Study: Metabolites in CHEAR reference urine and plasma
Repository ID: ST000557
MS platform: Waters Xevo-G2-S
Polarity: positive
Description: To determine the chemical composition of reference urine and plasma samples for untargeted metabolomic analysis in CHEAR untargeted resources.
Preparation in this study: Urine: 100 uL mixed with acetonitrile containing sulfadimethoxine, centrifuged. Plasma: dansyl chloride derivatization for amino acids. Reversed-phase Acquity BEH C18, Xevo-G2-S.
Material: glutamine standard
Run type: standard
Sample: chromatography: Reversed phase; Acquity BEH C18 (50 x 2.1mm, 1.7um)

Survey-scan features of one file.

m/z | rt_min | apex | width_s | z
178.122 | 5.17 | 1.3e3 | 9 | 1
186.960 | 5.17 | 1.2e3 | 7 | -
274.050 | 5.21 | 1.1e4 | 114 | -
279.089 | 5.21 | 3.0e3 | 12 | -
270.034 | 5.21 | 1.2e3 | 4 | -
372.059 | 5.21 | 1.1e3 | 10 | -
253.073 | 5.22 | 5.5e3 | 33 | -
122.551 | 5.22 | 1.4e3 | 7 | -
254.072 | 5.22 | 1.4e3 | 9 | -
229.135 | 5.24 | 1.7e3 | 10 | -
172.954 | 5.26 | 1.1e3 | 18 | -
186.538 | 5.27 | 1.5e3 | 20 | -
178.119 | 5.27 | 1.1e3 | 4 | -
122.543 | 5.27 | 9.7e2 | 6 | -
254.064 | 5.30 | 1.7e3 | 7 | -
229.142 | 5.31 | 2.2e3 | 22 | -
275.049 | 5.33 | 1.4e3 | 6 | -
279.093 | 5.35 | 3.5e3 | 8 | -
569.076 | 5.36 | 1.2e3 | 39 | -
246.244 | 5.38 | 8.4e3 | 5 | -
200.111 | 5.38 | 3.8e3 | 6 | -
312.007 | 5.38 | 1.1e3 | 28 | -
296.031 | 5.40 | 5.7e3 | 19 | -
372.064 | 5.40 | 1.4e3 | 16 | -
413.093 | 5.40 | 1.1e3 | 20 | -
254.069 | 5.41 | 1.7e3 | 10 | -
279.096 | 5.43 | 3.8e3 | 8 | -
279.081 | 5.45 | 1.7e3 | 14 | -
259.025 | 5.45 | 1.4e3 | 13 | -
372.077 | 5.46 | 9.6e2 | 22 | -
253.071 | 5.48 | 4.5e3 | 18 | -
335.141 | 5.50 | 5.3e4 | 4 | -
279.092 | 5.51 | 3.6e3 | 7 | -
251.051 | 5.51 | 1.9e3 | 6 | -
406.178 | 5.53 | 1.9e4 | 3 | -
254.073 | 5.53 | 1.1e3 | 12 | -
118.087 | 5.55 | 1.8e3 | 24 | -
178.122 | 5.55 | 1.5e3 | 17 | -
186.541 | 5.57 | 1.1e3 | 11 | -
501.110 | 5.58 | 1.5e3 | 28 | 1
172.957 | 5.58 | 9.4e2 | 27 | -
571.077 | 5.60 | 1.3e3 | 7 | 1
573.042 | 5.62 | 3.9e3 | 5 | -
250.179 | 5.64 | 3.9e3 | 9 | -
137.983 | 5.64 | 1.8e3 | 6 | -
573.063 | 5.64 | 1.6e3 | 8 | -
539.076 | 5.64 | 1.3e3 | 7 | -
144.002 | 5.64 | 1.0e3 | 12 | -
539.042 | 5.64 | 9.5e2 | 9 | -
228.199 | 5.66 | 2.3e3 | 4 | -
229.147 | 5.66 | 1.7e3 | 12 | -
541.063 | 5.66 | 1.3e3 | 11 | -
143.998 | 5.66 | 1.2e3 | 49 | -
529.991 | 5.66 | 1.2e3 | 4 | -
519.083 | 5.67 | 3.3e3 | 18 | -
137.991 | 5.67 | 2.9e3 | 9 | -
237.033 | 5.67 | 1.6e3 | 8 | -
301.077 | 5.67 | 1.1e3 | 4 | -
271.024 | 5.69 | 6.8e3 | 12 | 1
445.181 | 5.69 | 4.6e3 | 5 | -
573.050 | 5.69 | 4.0e3 | 10 | -
564.112 | 5.69 | 1.4e3 | 4 | -
169.083 | 5.69 | 1.0e3 | 5 | -
491.045 | 5.69 | 9.7e2 | 6 | -
443.176 | 5.71 | 6.3e4 | 4 | -
442.194 | 5.71 | 2.3e3 | 5 | -
280.091 | 5.71 | 1.4e3 | 11 | -
139.989 | 5.71 | 1.3e3 | 30 | -
558.024 | 5.71 | 1.0e3 | 6 | -
269.026 | 5.72 | 2.0e4 | 24 | -
519.065 | 5.72 | 2.4e3 | 17 | -
229.143 | 5.72 | 1.9e3 | 7 | -
530.005 | 5.72 | 1.9e3 | 4 | -
571.020 | 5.72 | 1.4e3 | 15 | -
571.048 | 5.74 | 4.3e3 | 13 | 1
270.037 | 5.74 | 4.1e3 | 5 | -
573.077 | 5.74 | 1.0e3 | 8 | -
286.029 | 5.76 | 2.0e4 | 23 | 1
555.085 | 5.76 | 5.6e3 | 8 | -
521.072 | 5.76 | 1.3e3 | 12 | 1
527.997 | 5.76 | 1.3e3 | 11 | -
529.979 | 5.76 | 1.2e3 | 18 | -
574.050 | 5.76 | 1.0e3 | 17 | -
168.089 | 5.76 | 9.8e2 | 7 | -
555.054 | 5.77 | 2.6e4 | 14 | -
371.134 | 5.77 | 3.8e3 | 4 | -
556.029 | 5.77 | 1.9e3 | 9 | -
290.024 | 5.79 | 3.1e3 | 17 | -
559.086 | 5.79 | 1.1e3 | 17 | -
158.963 | 5.81 | 2.1e3 | 10 | -
519.078 | 5.81 | 1.7e3 | 14 | -
559.023 | 5.81 | 1.3e3 | 14 | -
560.045 | 5.81 | 1.1e3 | 14 | -
289.033 | 5.81 | 9.9e2 | 10 | -
110.018 | 5.81 | 9.9e2 | 5 | -
557.051 | 5.82 | 1.9e4 | 18 | 1
287.037 | 5.82 | 2.2e3 | 8 | -
335.140 | 5.84 | 2.2e3 | 4 | -
558.077 | 5.84 | 1.9e3 | 4 | -
172.113 | 5.84 | 1.4e3 | 21 | -
186.536 | 5.84 | 1.2e3 | 5 | -
139.985 | 5.84 | 1.1e3 | 12 | -
275.054 | 5.84 | 9.4e2 | 24 | -
555.030 | 5.86 | 7.2e3 | 12 | -
274.036 | 5.86 | 2.0e3 | 14 | -
186.955 | 5.86 | 1.3e3 | 113 | -
541.040 | 5.86 | 9.4e2 | 24 | -
274.273 | 5.87 | 4.6e4 | 3 | -
137.988 | 5.87 | 3.3e3 | 68 | -
111.024 | 5.87 | 1.2e3 | 3 | -
556.054 | 5.89 | 5.6e3 | 19 | -
178.127 | 5.89 | 1.7e3 | 8 | -
288.920 | 5.89 | 9.6e2 | 17 | -
530.002 | 5.91 | 2.9e3 | 11 | -
556.027 | 5.91 | 1.7e3 | 11 | -
154.073 | 5.91 | 1.2e3 | 8 | -
158.968 | 5.91 | 1.2e3 | 13 | -
301.076 | 5.91 | 9.7e2 | 9 | -
279.116 | 5.93 | 7.4e5 | 4 | 1
157.089 | 5.93 | 2.0e4 | 4 | -
264.092 | 5.93 | 1.2e4 | 4 | 1
156.083 | 5.93 | 1.1e4 | 3 | -
128.063 | 5.93 | 8.6e3 | 5 | 1
115.056 | 5.93 | 7.6e3 | 6 | -
168.081 | 5.93 | 4.7e3 | 7 | 1
154.066 | 5.93 | 4.3e3 | 9 | -
170.098 | 5.93 | 2.2e3 | 8 | -
564.139 | 5.93 | 1.7e3 | 5 | -
158.097 | 5.93 | 1.3e3 | 6 | -
155.077 | 5.93 | 1.2e3 | 8 | -
250.053 | 5.95 | 4.8e3 | 5 | -
156.076 | 5.95 | 2.8e3 | 8 | -
171.100 | 5.95 | 1.3e3 | 7 | -
155.069 | 5.95 | 1.1e3 | 7 | -
349.156 | 5.98 | 1.9e5 | 4 | 1
394.214 | 5.98 | 2.1e4 | 3 | -
158.958 | 5.98 | 1.4e3 | 17 | -
371.139 | 6.00 | 4.9e4 | 4 | -
421.315 | 6.03 | 1.8e5 | 3 | 1
376.258 | 6.03 | 1.1e5 | 4 | 1
398.238 | 6.03 | 5.0e4 | 4 | -
773.494 | 6.03 | 8.9e3 | 3 | -
312.005 | 6.05 | 9.6e2 | 8 | -
237.037 | 6.07 | 2.3e3 | 19 | -
529.992 | 6.07 | 1.2e3 | 18 | -
266.084 | 6.08 | 1.7e5 | 4 | 1
251.061 | 6.08 | 2.1e4 | 4 | -
253.070 | 6.08 | 3.8e3 | 14 | -
296.031 | 6.08 | 3.8e3 | 21 | 1
528.009 | 6.08 | 2.5e3 | 10 | -
115.054 | 6.08 | 1.2e3 | 6 | -
558.058 | 6.10 | 1.3e3 | 8 | -
194.119 | 6.10 | 1.1e3 | 6 | -
288.912 | 6.10 | 9.8e2 | 9 | -
254.067 | 6.12 | 1.1e3 | 12 | -
527.987 | 6.12 | 1.0e3 | 9 | -
110.021 | 6.15 | 1.8e3 | 19 | -
144.984 | 6.15 | 1.6e3 | 22 | -
253.073 | 6.17 | 3.4e3 | 12 | -
493.075 | 6.18 | 2.0e3 | 11 | -
372.067 | 6.18 | 9.5e2 | 21 | -
269.025 | 6.20 | 5.4e3 | 12 | -
556.043 | 6.20 | 9.7e2 | 9 | -
344.141 | 6.22 | 1.3e4 | 3 | -
182.985 | 6.22 | 2.9e3 | 49 | -
473.099 | 6.22 | 1.0e3 | 7 | -
515.083 | 6.22 | 9.5e2 | 6 | -
472.104 | 6.24 | 1.7e3 | 12 | -
471.136 | 6.24 | 1.3e3 | 6 | -
296.055 | 6.24 | 1.3e3 | 12 | -
585.235 | 6.24 | 1.2e3 | 3 | -
194.116 | 6.24 | 1.1e3 | 10 | -
271.022 | 6.26 | 2.0e3 | 11 | -
271.039 | 6.27 | 1.3e3 | 11 | -
555.086 | 6.27 | 1.3e3 | 21 | -
286.029 | 6.29 | 1.4e4 | 10 | 1
237.046 | 6.29 | 5.6e3 | 21 | -
279.110 | 6.29 | 2.1e3 | 8 | -
404.131 | 6.31 | 1.3e4 | 5 | -
253.069 | 6.31 | 3.1e3 | 6 | -
555.035 | 6.31 | 1.8e3 | 9 | -
254.065 | 6.31 | 1.7e3 | 10 | -
271.034 | 6.31 | 1.6e3 | 8 | -
271.009 | 6.31 | 1.4e3 | 10 | -
168.087 | 6.31 | 1.3e3 | 7 | -
144.988 | 6.31 | 1.3e3 | 9 | -
425.111 | 6.32 | 2.9e4 | 4 | -
168.080 | 6.32 | 2.1e3 | 9 | -
329.992 | 6.32 | 1.7e3 | 6 | -
154.068 | 6.32 | 1.5e3 | 10 | -
448.162 | 6.34 | 2.4e3 | 7 | -
290.029 | 6.34 | 2.0e3 | 9 | -
154.063 | 6.34 | 1.3e3 | 8 | -
186.958 | 6.34 | 1.3e3 | 21 | -
337.103 | 6.36 | 2.5e4 | 4 | 1
429.183 | 6.36 | 5.3e3 | 6 | -
280.094 | 6.36 | 3.9e3 | 5 | -
280.110 | 6.36 | 2.5e3 | 7 | -
290.015 | 6.39 | 1.0e3 | 6 | -
385.150 | 6.41 | 4.2e3 | 7 | -
471.108 | 6.41 | 2.7e3 | 12 | -
167.014 | 6.43 | 9.1e3 | 178 | -
253.070 | 6.43 | 3.7e3 | 7 | -
555.051 | 6.43 | 3.2e3 | 12 | -
229.138 | 6.43 | 3.1e3 | 11 | 1
557.052 | 6.43 | 2.8e3 | 6 | -
256.020 | 6.44 | 1.2e4 | 8 | 1
288.923 | 6.44 | 1.4e3 | 6 | -
307.147 | 6.46 | 2.2e4 | 5 | -
178.124 | 6.46 | 2.2e3 | 47 | -
254.061 | 6.48 | 9.9e2 | 8 | -
272.028 | 6.51 | 2.7e3 | 19 | -
102.035 | 6.53 | 7.9e3 | 67 | -
271.040 | 6.55 | 1.3e3 | 6 | -
158.963 | 6.57 | 1.9e3 | 27 | -
417.146 | 6.58 | 1.7e4 | 4 | -
439.133 | 6.58 | 4.3e3 | 4 | -
402.156 | 6.58 | 2.3e3 | 4 | -
271.028 | 6.58 | 1.3e3 | 10 | -
194.118 | 6.58 | 1.1e3 | 20 | -
462.204 | 6.60 | 8.7e3 | 4 | 1
125.987 | 6.62 | 5.7e3 | 158 | -
178.131 | 6.62 | 1.2e3 | 16 | -
266.213 | 6.63 | 1.4e3 | 3 | -
269.031 | 6.65 | 1.3e3 | 7 | -
288.922 | 6.65 | 1.2e3 | 14 | -
243.127 | 6.65 | 1.0e3 | 10 | -
272.037 | 6.67 | 3.2e3 | 8 | -
160.089 | 6.67 | 1.2e3 | 10 | -
501.118 | 6.67 | 9.8e2 | 14 | -
195.542 | 6.67 | 9.7e2 | 5 | -
111.021 | 6.68 | 2.3e3 | 30 | -
275.051 | 6.68 | 9.6e2 | 11 | -
275.057 | 6.72 | 1.2e3 | 20 | -
254.065 | 6.73 | 1.4e5 | 4 | -
239.040 | 6.73 | 2.5e4 | 5 | -
178.123 | 6.73 | 2.3e3 | 6 | -
139.986 | 6.73 | 2.1e3 | 12 | -
237.043 | 6.75 | 3.9e3 | 21 | -
229.142 | 6.75 | 3.4e3 | 15 | -
186.538 | 6.75 | 1.6e3 | 14 | -
279.093 | 6.79 | 1.1e4 | 9 | -
274.048 | 6.79 | 7.0e3 | 13 | -
118.088 | 6.79 | 2.8e3 | 31 | -
146.981 | 6.79 | 1.4e3 | 29 | -
290.013 | 6.79 | 1.0e3 | 12 | -
443.199 | 6.80 | 3.5e3 | 4 | -
194.117 | 6.80 | 1.2e3 | 7 | -
160.087 | 6.80 | 1.1e3 | 6 | -
144.984 | 6.82 | 3.4e3 | 17 | -
122.550 | 6.82 | 2.5e3 | 13 | -
122.549 | 6.84 | 5.2e3 | 25 | -
388.214 | 6.84 | 4.9e3 | 6 | -
296.034 | 6.84 | 3.7e3 | 6 | -
388.194 | 6.84 | 2.2e3 | 4 | -
337.105 | 6.86 | 2.3e3 | 24 | -
269.028 | 6.87 | 1.1e5 | 7 | -
573.046 | 6.87 | 4.5e4 | 3 | -
155.072 | 6.87 | 3.2e4 | 8 | -
156.082 | 6.87 | 1.5e4 | 8 | 1
575.041 | 6.87 | 1.2e4 | 4 | -
272.160 | 6.87 | 9.0e3 | 4 | -
151.014 | 6.87 | 8.6e3 | 7 | 1
519.076 | 6.87 | 7.7e3 | 5 | -
169.086 | 6.87 | 7.4e3 | 6 | -
127.054 | 6.87 | 5.4e3 | 8 | -
259.003 | 6.87 | 5.0e3 | 10 | 1
140.052 | 6.87 | 4.2e3 | 8 | -
211.123 | 6.87 | 3.8e3 | 9 | -
145.065 | 6.87 | 3.6e3 | 6 | -
167.073 | 6.87 | 3.1e3 | 4 | -
129.072 | 6.87 | 2.8e3 | 7 | -
308.009 | 6.87 | 1.8e3 | 5 | -
144.082 | 6.87 | 1.8e3 | 8 | -
372.067 | 6.87 | 1.6e3 | 14 | -
176.026 | 6.87 | 1.5e3 | 9 | -
576.032 | 6.87 | 1.4e3 | 4 | -
585.048 | 6.87 | 1.2e3 | 6 | -
140.067 | 6.87 | 1.1e3 | 5 | -
204.061 | 6.87 | 1.1e3 | 5 | -
118.063 | 6.87 | 1.1e3 | 11 | -
130.071 | 6.87 | 1.0e3 | 7 | -
585.065 | 6.87 | 9.7e2 | 6 | -
270.035 | 6.89 | 4.7e6 | 7 | 1
255.012 | 6.89 | 3.9e5 | 8 | 1
269.026 | 6.89 | 9.3e4 | 7 | -
274.029 | 6.89 | 8.1e4 | 8 | -
154.066 | 6.89 | 8.0e4 | 8 | -
191.050 | 6.89 | 7.6e4 | 8 | 1
571.048 | 6.89 | 6.2e4 | 5 | -
365.133 | 6.89 | 3.6e4 | 6 | 1
286.029 | 6.89 | 3.3e4 | 7 | 1
168.081 | 6.89 | 3.2e4 | 6 | -
149.016 | 6.89 | 2.6e4 | 7 | -
197.107 | 6.89 | 1.9e4 | 7 | 1
115.056 | 6.89 | 1.9e4 | 9 | 1
128.063 | 6.89 | 1.8e4 | 8 | -
190.042 | 6.89 | 1.7e4 | 7 | -
156.081 | 6.89 | 1.6e4 | 10 | 1
162.024 | 6.89 | 1.1e4 | 7 | -
126.047 | 6.89 | 7.4e3 | 7 | -
170.097 | 6.89 | 6.1e3 | 6 | -
171.105 | 6.89 | 5.2e3 | 10 | -
172.076 | 6.89 | 3.0e3 | 8 | -
539.043 | 6.89 | 2.7e3 | 4 | -
537.044 | 6.89 | 2.7e3 | 4 | -
113.039 | 6.89 | 2.0e3 | 5 | -
301.073 | 6.89 | 1.9e3 | 7 | -
290.028 | 6.89 | 1.7e3 | 11 | -
555.056 | 6.89 | 1.5e3 | 6 | -
142.065 | 6.89 | 1.4e3 | 8 | -
254.000 | 6.89 | 1.4e3 | 5 | -
238.049 | 6.89 | 1.4e3 | 16 | -
220.053 | 6.89 | 1.4e3 | 8 | -
366.122 | 6.89 | 1.2e3 | 8 | -
557.041 | 6.89 | 1.1e3 | 3 | -
139.059 | 6.89 | 1.1e3 | 4 | -
172.086 | 6.89 | 1.0e3 | 7 | -
167.081 | 6.89 | 9.8e2 | 8 | -
141.059 | 6.91 | 7.1e3 | 8 | -
259.009 | 6.91 | 5.7e3 | 11 | -
288.016 | 6.91 | 2.6e3 | 6 | -
313.232 | 6.91 | 1.5e3 | 5 | -
130.065 | 6.91 | 1.3e3 | 11 | -
118.066 | 6.91 | 1.2e3 | 11 | -
113.044 | 6.91 | 1.0e3 | 8 | -
388.065 | 6.93 | 5.8e4 | 5 | 1
275.043 | 6.93 | 3.2e3 | 12 | -
402.355 | 6.94 | 1.7e4 | 4 | -
332.330 | 6.94 | 6.0e3 | 5 | -
143.996 | 6.94 | 1.5e3 | 9 | -
145.069 | 6.94 | 1.4e3 | 5 | -
421.228 | 6.96 | 7.7e3 | 4 | -
303.994 | 6.96 | 4.5e3 | 4 | -
402.375 | 6.96 | 2.7e3 | 6 | -
369.225 | 6.96 | 2.2e3 | 4 | -
444.302 | 6.96 | 1.6e3 | 3 | -
400.260 | 6.96 | 1.5e3 | 3 | -
219.051 | 6.96 | 1.0e3 | 5 | -
358.200 | 6.98 | 9.7e3 | 4 | 1
184.986 | 6.98 | 1.2e3 | 33 | -
337.124 | 6.98 | 1.2e3 | 5 | -
270.120 | 6.98 | 1.0e3 | 4 | -
284.330 | 6.99 | 3.4e3 | 4 | -
253.067 | 6.99 | 1.5e3 | 10 | -
313.142 | 6.99 | 1.4e3 | 4 | -
229.136 | 7.01 | 1.6e3 | 8 | -
140.069 | 7.03 | 1.0e3 | 22 | -
226.953 | 7.04 | 9.7e2 | 14 | -
429.360 | 7.06 | 1.5e3 | 8 | -
428.373 | 7.08 | 1.2e4 | 7 | 1
288.919 | 7.08 | 1.6e3 | 12 | -
190.053 | 7.09 | 1.3e3 | 10 | -
110.022 | 7.09 | 9.5e2 | 8 | -
280.089 | 7.11 | 1.5e3 | 12 | -
137.988 | 7.13 | 1.1e3 | 36 | -
323.089 | 7.13 | 1.1e3 | 5 | -
122.548 | 7.15 | 5.3e3 | 10 | -
358.205 | 7.15 | 1.7e3 | 5 | -
341.266 | 7.18 | 1.5e3 | 7 | -
288.924 | 7.18 | 1.4e3 | 8 | -
160.087 | 7.20 | 2.0e3 | 21 | -
253.073 | 7.22 | 1.7e3 | 14 | -
358.198 | 7.22 | 1.6e3 | 15 | -
252.216 | 7.22 | 1.5e3 | 22 | -
160.092 | 7.23 | 1.7e3 | 14 | -
727.455 | 7.23 | 1.5e3 | 5 | -
182.987 | 7.23 | 1.1e3 | 18 | -
574.421 | 7.25 | 2.9e3 | 8 | -
662.479 | 7.25 | 2.8e3 | 4 | 1
706.513 | 7.25 | 1.7e3 | 5 | -
590.428 | 7.25 | 1.0e3 | 5 | -
337.099 | 7.25 | 1.0e3 | 17 | -
442.352 | 7.27 | 9.3e3 | 6 | -
574.429 | 7.27 | 5.9e3 | 8 | 1
419.275 | 7.27 | 5.3e3 | 6 | -
595.375 | 7.27 | 4.2e3 | 7 | -
639.401 | 7.27 | 3.4e3 | 6 | -
375.246 | 7.27 | 3.3e3 | 4 | -
303.991 | 7.27 | 3.1e3 | 4 | -
508.329 | 7.27 | 2.6e3 | 4 | -
463.286 | 7.27 | 2.4e3 | 5 | -
531.401 | 7.27 | 2.2e3 | 6 | -
360.360 | 7.27 | 1.8e3 | 6 | -
619.446 | 7.27 | 1.4e3 | 5 | -
596.367 | 7.27 | 1.4e3 | 6 | -
574.460 | 7.27 | 1.3e3 | 6 | -
464.298 | 7.27 | 1.2e3 | 8 | -
430.385 | 7.29 | 2.5e4 | 5 | 1
398.323 | 7.29 | 4.1e3 | 7 | -
530.373 | 7.29 | 2.6e3 | 5 | -
491.103 | 7.29 | 2.3e3 | 4 | -
463.325 | 7.29 | 2.2e3 | 6 | -
237.044 | 7.29 | 2.1e3 | 14 | -
487.388 | 7.29 | 1.5e3 | 5 | -
486.406 | 7.29 | 1.4e3 | 5 | -
474.013 | 7.29 | 1.4e3 | 6 | -
141.984 | 7.29 | 1.3e3 | 53 | -
551.327 | 7.29 | 1.3e3 | 7 | -
133.063 | 7.29 | 1.3e3 | 12 | -
